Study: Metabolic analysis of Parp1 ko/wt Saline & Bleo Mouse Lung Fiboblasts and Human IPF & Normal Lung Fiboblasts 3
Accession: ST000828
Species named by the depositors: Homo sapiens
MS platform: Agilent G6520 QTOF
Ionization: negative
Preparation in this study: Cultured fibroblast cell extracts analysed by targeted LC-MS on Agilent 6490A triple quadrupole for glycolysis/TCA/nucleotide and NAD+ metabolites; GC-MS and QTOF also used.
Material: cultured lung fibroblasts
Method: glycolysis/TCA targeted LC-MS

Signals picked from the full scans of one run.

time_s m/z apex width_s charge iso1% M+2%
150 176.990 1.3e3 31 - - -
150 661.492 1.2e3 8 - - -
150 362.281 8.3e2 10 - - -
151 116.928 3.2e3 12 - - -
151 152.930 1.6e3 17 - - -
151 593.976 1.5e3 18 - - -
151 885.980 8.5e2 7 - - -
151 395.264 7.3e2 12 - - -
152 151.050 3.3e3 12 - - -
152 389.246 2.9e3 6 - - -
152 693.971 2.5e3 23 1 21 -
152 691.975 2.4e3 27 - - -
152 441.270 2.3e3 10 1 31 -
152 439.256 2.2e3 7 - - -
152 150.932 2.1e3 15 - - -
152 884.006 1.5e3 20 - - -
152 795.167 1.4e3 10 - - -
152 793.168 1.4e3 13 - - -
152 840.005 1.2e3 18 - - -
152 978.977 1.2e3 34 - - -
152 481.963 1.2e3 25 - - -
152 625.469 9.2e2 6 - - -
152 503.966 8.7e2 19 - - -
152 647.124 8.3e2 7 - - -
152 665.507 7.8e2 6 - - -
152 709.947 7.8e2 21 - - -
152 275.133 7.8e2 14 - - -
152 1006.976 7.7e2 31 - - -
153 935.965 2.3e3 5 - - -
153 719.148 1.5e3 12 1 73 89
153 116.971 1.5e3 28 - - -
153 794.171 1.2e3 10 - - -
153 645.126 1.1e3 12 - - -
153 976.002 1.1e3 14 - - -
153 869.184 1.1e3 11 - - -
153 963.001 7.8e2 6 - - -
153 201.036 7.3e2 4 - - -
154 248.972 3.4e3 14 - - -
154 240.061 1.1e3 9 - - -
155 241.012 1.7e3 13 - - -
155 401.116 1.2e3 4 - - -
155 716.976 7.9e2 13 - - -
155 582.958 7.9e2 15 - - -
156 332.058 3.1e3 8 - - -
156 1005.970 3.0e3 24 - - -
156 295.074 2.9e3 5 - - -
156 822.575 2.6e3 13 - - -
156 706.993 2.1e3 117 - - -
156 205.034 2.1e3 7 - - -
156 796.023 1.9e3 22 - - -
156 129.019 1.9e3 10 - - -
156 528.288 1.7e3 5 - - -
156 999.016 1.4e3 24 - - -
156 357.932 1.4e3 6 - - -
156 334.052 1.4e3 5 - - -
156 1046.007 1.4e3 39 - - -
156 297.068 1.2e3 10 - - -
157 151.045 2.4e3 8 - - -
157 415.302 2.4e3 5 - - -
157 1008.001 1.8e3 36 - - -
157 264.159 1.6e3 7 - - -
157 443.245 1.4e3 4 - - -
157 105.034 1.1e3 11 - - -
157 644.594 8.7e2 12 - - -
157 149.014 8.3e2 5 - - -
158 602.344 3.2e3 6 1 45 25
158 610.539 2.4e3 9 - - -
158 135.045 2.3e3 13 - - -
158 838.547 2.3e3 7 1 48 -
158 581.361 1.9e3 6 - - -
158 296.081 1.7e3 13 - - -
158 335.129 1.6e3 12 - - -
158 579.347 1.4e3 7 - - -
158 389.291 1.4e3 7 - - -
158 834.519 1.3e3 5 - - -
158 867.593 1.3e3 7 - - -
158 526.310 1.2e3 5 - - -
158 150.002 1.1e3 9 - - -
158 461.288 9.3e2 8 - - -
158 257.083 9.2e2 5 - - -
158 508.343 9.1e2 8 - - -
158 625.512 8.7e2 6 - - -
158 624.554 8.6e2 19 - - -
159 842.579 3.4e3 6 - - -
159 810.514 3.1e3 4 1 60 -
159 864.574 2.9e3 9 1 52 -
159 868.604 2.8e3 8 - - -
159 1176.233 2.4e3 19 1 33 -
159 845.622 2.4e3 6 - - -
159 356.102 2.4e3 12 - - -
159 1042.040 2.4e3 91 - - -
159 869.651 1.9e3 8 - - -
159 828.589 1.8e3 14 1 55 -
159 227.071 1.6e3 9 - - -
159 211.079 1.6e3 6 - - -
159 824.584 1.3e3 9 1 63 85
159 227.200 1.3e3 24 - - -
159 233.153 1.2e3 9 - - -
159 626.349 1.1e3 10 - - -
159 176.071 1.1e3 7 - - -
159 836.529 1.0e3 8 1 71 -
159 892.606 9.3e2 8 - - -
159 635.451 8.1e2 6 - - -
159 852.601 7.4e2 4 - - -
160 365.139 2.2e3 13 1 40 -
160 241.085 2.0e3 8 - - -
160 759.547 2.0e3 8 - - -
160 807.591 1.6e3 11 - - -
160 227.202 1.3e3 14 - - -
160 830.598 1.1e3 12 - - -
160 832.614 8.4e2 12 1 78 -
161 812.525 2.6e3 10 1 60 -
161 784.515 1.4e3 8 - - -
161 328.237 1.2e3 14 - - -
161 823.586 1.1e3 15 - - -
161 709.643 9.9e2 13 - - -
161 873.687 9.3e2 5 - - -
161 850.619 8.5e2 11 - - -
161 785.503 8.5e2 4 - - -
162 329.248 1.6e3 15 - - -
163 822.594 2.4e3 15 - - -
163 759.532 1.8e3 6 - - -
163 436.282 1.0e3 18 - - -
164 1031.007 8.2e2 13 - - -
164 777.896 7.9e2 10 - - -
165 732.501 3.3e3 13 - - -
165 193.070 1.3e3 12 - - -
165 653.538 1.2e3 25 - - -
165 711.488 8.1e2 15 - - -
166 651.504 9.1e2 13 - - -
166 652.579 8.4e2 11 - - -
167 395.149 3.0e3 12 1 27 -
167 1012.624 1.4e3 8 1 101 -
167 331.262 1.1e3 18 - - -
167 1040.655 1.0e3 16 - - -
167 1038.644 9.9e2 10 - - -
167 1036.630 9.5e2 12 1 65 -
168 808.563 2.8e3 14 1 48 -
168 694.480 2.6e3 14 1 46 -
168 708.496 2.6e3 16 - - -
168 797.571 2.2e3 18 - - -
168 704.580 2.0e3 13 - - -
168 1012.633 1.8e3 10 1 78 52
168 679.519 1.2e3 13 - - -
169 807.584 1.8e3 9 - - -
169 757.558 9.9e2 15 - - -
169 858.588 7.7e2 15 - - -
170 696.494 1.8e3 14 1 57 -
170 325.085 1.5e3 14 - - -
170 823.596 1.3e3 17 - - -
170 709.647 1.2e3 43 - - -
170 757.983 7.8e2 12 - - -
171 782.557 3.1e3 18 - - -
171 848.632 1.4e3 11 - - -
171 780.026 1.3e3 49 - - -
171 687.498 1.2e3 6 - - -
171 285.101 9.4e2 6 - - -
171 836.573 7.5e2 5 - - -
172 656.571 1.3e3 28 - - -
172 223.079 9.2e2 8 - - -
173 811.564 1.1e3 11 - - -
173 271.095 1.1e3 17 - - -
173 171.101 8.9e2 17 - - -
173 660.467 7.9e2 9 1 57 108
174 207.070 2.6e3 13 - - -
174 1062.017 1.1e3 66 - - -
174 832.604 7.4e2 6 - - -
175 731.552 1.6e3 17 - - -
175 183.066 1.4e3 16 - - -
175 686.598 1.3e3 31 - - -
175 174.990 8.3e2 16 - - -
176 846.633 2.2e3 12 - - -
176 150.931 8.9e2 6 - - -
177 112.022 1.2e3 21 - - -
177 681.567 1.0e3 9 - - -
177 676.516 9.7e2 16 - - -
177 112.047 7.5e2 11 - - -
178 425.159 1.9e3 15 1 31 -
178 845.642 1.6e3 17 - - -
178 320.122 7.9e2 13 - - -
178 583.379 7.6e2 20 - - -
179 135.048 1.5e3 17 - - -
180 755.570 3.3e3 38 - - -
180 151.055 1.5e3 15 - - -
180 284.267 9.9e2 33 - - -
180 172.957 9.2e2 35 - - -
180 580.349 8.5e2 14 - - -
180 600.507 8.5e2 8 - - -
181 871.687 3.0e3 47 - - -
181 782.574 1.4e3 23 - - -
181 223.080 1.4e3 12 - - -
181 299.000 8.0e2 14 - - -
182 266.089 3.0e3 33 - - -
182 759.537 1.6e3 19 - - -
182 355.094 1.0e3 17 - - -
183 756.580 2.4e3 59 - - -
183 216.034 1.7e3 14 - - -
183 247.038 9.7e2 7 - - -
183 256.060 7.4e2 14 - - -
184 872.688 1.8e3 47 1 80 -
184 680.588 1.3e3 21 - - -
184 558.328 1.2e3 28 - - -
184 531.301 8.9e2 21 - - -
185 176.986 8.1e2 8 - - -
186 847.546 2.7e3 12 - - -
186 847.635 1.7e3 19 - - -
186 200.056 9.8e2 30 - - -
186 809.559 8.1e2 6 - - -
187 280.042 2.1e3 30 - - -
187 848.587 1.2e3 15 - - -
188 693.970 1.2e3 38 - - -
189 846.559 3.3e3 5 - - -
189 849.593 1.2e3 13 - - -
189 489.277 9.0e2 10 - - -
189 935.965 8.6e2 8 - - -
189 853.500 8.6e2 11 - - -
189 677.507 8.3e2 26 - - -
189 757.976 8.1e2 18 - - -
189 874.698 8.0e2 36 - - -
189 709.939 7.8e2 35 - - -
189 201.036 7.5e2 21 - - -
189 873.563 7.3e2 18 - - -
190 238.085 9.0e2 32 - - -
190 143.037 8.6e2 27 - - -
190 230.087 7.6e2 8 - - -
190 245.059 7.5e2 21 - - -
190 150.935 7.3e2 5 - - -
190 695.481 7.2e2 19 - - -
191 193.069 3.4e3 30 - - -
191 671.464 3.2e3 16 - - -
191 711.498 2.9e3 17 - - -
191 697.480 2.2e3 17 - - -
191 805.553 1.3e3 10 - - -
191 492.340 8.8e2 11 - - -
192 809.541 1.0e3 18 1 60 -
192 556.332 8.7e2 12 - - -
193 816.533 2.9e3 6 - - -
193 846.632 1.4e3 17 - - -
193 731.550 1.3e3 14 - - -
193 813.476 1.0e3 14 - - -
194 248.972 2.0e3 22 - - -
194 489.283 1.2e3 7 - - -
195 647.464 2.8e3 18 1 42 -
195 528.307 2.5e3 13 1 38 -
195 645.452 1.8e3 19 1 43 -
195 781.561 1.8e3 10 - - -
195 110.025 8.4e2 24 - - -
196 285.102 1.6e3 11 - - -
196 304.066 1.3e3 16 - - -
196 686.592 9.3e2 9 - - -
196 477.289 7.7e2 7 - - -
197 757.578 1.3e3 13 - - -
197 176.989 9.5e2 18 - - -
197 135.048 9.4e2 16 - - -
197 677.508 8.1e2 12 - - -
197 218.031 7.8e2 23 - - -
197 178.064 7.8e2 32 - - -
197 256.058 7.4e2 21 - - -
198 603.453 2.1e3 16 - - -
198 616.461 2.0e3 17 1 50 -
198 473.280 1.5e3 15 - - -
198 163.060 1.1e3 40 - - -
198 1031.015 9.4e2 87 - - -
198 709.650 9.3e2 23 - - -
198 657.458 7.8e2 8 - - -
199 460.280 1.1e3 15 - - -
199 644.314 9.9e2 16 - - -
200 526.291 3.2e3 13 1 26 -
200 244.065 2.4e3 32 - - -
200 151.058 1.9e3 45 - - -
201 633.453 2.7e3 18 - - -
201 808.534 1.2e3 14 - - -
201 527.293 1.1e3 17 - - -
201 631.448 7.4e2 8 - - -
202 662.483 3.0e3 21 1 22 -
202 223.082 1.4e3 20 - - -
202 632.486 1.3e3 15 - - -
202 176.090 1.3e3 28 - - -
202 561.434 9.0e2 16 - - -
202 150.934 8.3e2 39 - - -
202 709.641 8.2e2 6 - - -
204 476.277 3.2e3 14 - - -
204 560.434 2.1e3 17 1 42 -
204 284.266 1.1e3 38 - - -
204 685.593 1.0e3 19 - - -
205 709.371 1.2e3 15 - - -
205 176.044 1.0e3 25 - - -
205 498.260 1.0e3 13 - - -
205 347.009 8.2e2 70 - - -
205 377.084 7.5e2 10 - - -
205 351.221 7.4e2 9 - - -
206 826.570 1.4e3 45 - - -
206 321.206 1.2e3 8 - - -
206 840.558 1.1e3 4 - - -
206 809.529 1.1e3 21 1 58 -
206 161.043 9.9e2 28 - - -
206 782.545 9.8e2 7 - - -
206 223.025 8.8e2 24 - - -
206 872.696 8.3e2 11 - - -
206 335.223 7.5e2 16 - - -
207 463.292 2.4e3 6 - - -
207 576.444 1.1e3 11 1 40 -
207 593.977 7.8e2 50 - - -
208 477.298 2.6e3 14 - - -
208 620.468 9.3e2 13 - - -
209 321.210 1.2e3 22 - - -
210 825.561 3.2e3 34 - - -
210 223.079 1.3e3 10 - - -
211 463.287 3.2e3 8 - - -
211 783.519 1.8e3 16 1 58 -
211 827.578 8.5e2 33 - - -
211 787.546 7.4e2 28 - - -
213 450.265 1.4e3 16 - - -
213 888.623 1.2e3 15 1 55 -
213 869.540 7.6e2 6 - - -
214 757.504 1.4e3 12 - - -
214 749.854 1.3e3 10 - - -
214 807.538 8.7e2 13 - - -
215 983.996 2.3e3 372 1 24 -
215 781.529 1.7e3 16 - - -
215 307.192 1.2e3 8 - - -
215 353.201 1.2e3 16 - - -
215 303.230 1.0e3 7 - - -
215 474.359 8.8e2 15 - - -
215 828.987 8.2e2 27 - - -
216 279.231 1.6e3 14 - - -
216 693.971 1.2e3 78 - - -
216 789.558 1.0e3 10 - - -
216 305.017 9.4e2 29 - - -
216 757.977 8.9e2 31 - - -
216 323.188 7.7e2 11 - - -
217 481.303 1.8e3 13 - - -
217 731.495 1.7e3 16 1 51 -
217 847.647 7.3e2 6 - - -
218 309.174 2.1e3 12 - - -
219 765.530 2.5e3 15 - - -
219 229.087 1.6e3 21 - - -
219 705.475 1.6e3 16 1 46 -
220 715.500 1.9e3 6 - - -
220 395.387 1.3e3 22 - - -
220 845.654 9.4e2 18 - - -
220 446.331 7.7e2 13 - - -
221 279.162 3.4e3 15 - - -
221 151.060 1.7e3 8 - - -
221 730.565 1.2e3 14 - - -
221 842.504 7.6e2 4 - - -
222 840.565 8.0e2 13 - - -
222 176.992 7.9e2 12 - - -
224 393.372 1.9e3 13 - - -
225 715.511 1.6e3 10 - - -
225 685.598 8.2e2 7 - - -
226 820.541 1.7e3 12 - - -
226 381.371 1.6e3 17 - - -
226 176.090 1.1e3 25 - - -
226 326.107 8.2e2 11 - - -
226 131.032 7.7e2 8 - - -
227 151.057 1.6e3 21 - - -
227 391.355 1.3e3 14 - - -
227 824.560 1.0e3 14 - - -
227 278.052 8.3e2 14 - - -
227 242.174 8.0e2 30 - - -
227 582.378 7.4e2 30 - - -
228 753.556 1.2e3 17 - - -
228 298.999 7.4e2 28 - - -
229 303.206 1.8e3 5 - - -
229 680.607 8.0e2 10 - - -
230 353.341 1.9e3 20 - - -
230 171.099 1.0e3 32 - - -
230 208.072 8.7e2 53 - - -
231 436.275 1.7e3 22 - - -
231 554.343 1.5e3 34 - - -
231 467.301 7.3e2 21 - - -
232 434.236 2.5e3 13 - - -
232 193.058 1.5e3 21 - - -
232 123.044 1.2e3 26 - - -
232 158.122 7.7e2 15 - - -
233 278.055 1.3e3 37 - - -
233 432.218 8.7e2 8 - - -
234 101.024 1.7e3 47 - - -
234 261.060 1.3e3 50 - - -
234 85.029 1.1e3 44 - - -
234 340.327 1.1e3 15 - - -
234 796.020 1.0e3 55 - - -
235 115.076 1.7e3 148 - - -
235 908.051 1.4e3 228 - - -
235 707.635 1.3e3 27 - - -
235 150.931 9.7e2 13 - - -
235 183.009 9.2e2 22 - - -
235 351.324 9.2e2 15 - - -
236 361.308 2.3e3 16 - - -
236 171.056 2.1e3 47 - - -
236 71.014 1.7e3 46 - - -
236 410.235 1.0e3 19 - - -
236 237.116 9.6e2 18 - - -
236 223.023 9.5e2 66 - - -
236 357.931 9.3e2 55 - - -
237 682.588 2.6e3 30 - - -
237 279.042 1.5e3 7 - - -
237 298.156 1.2e3 16 - - -
237 271.086 8.4e2 6 - - -
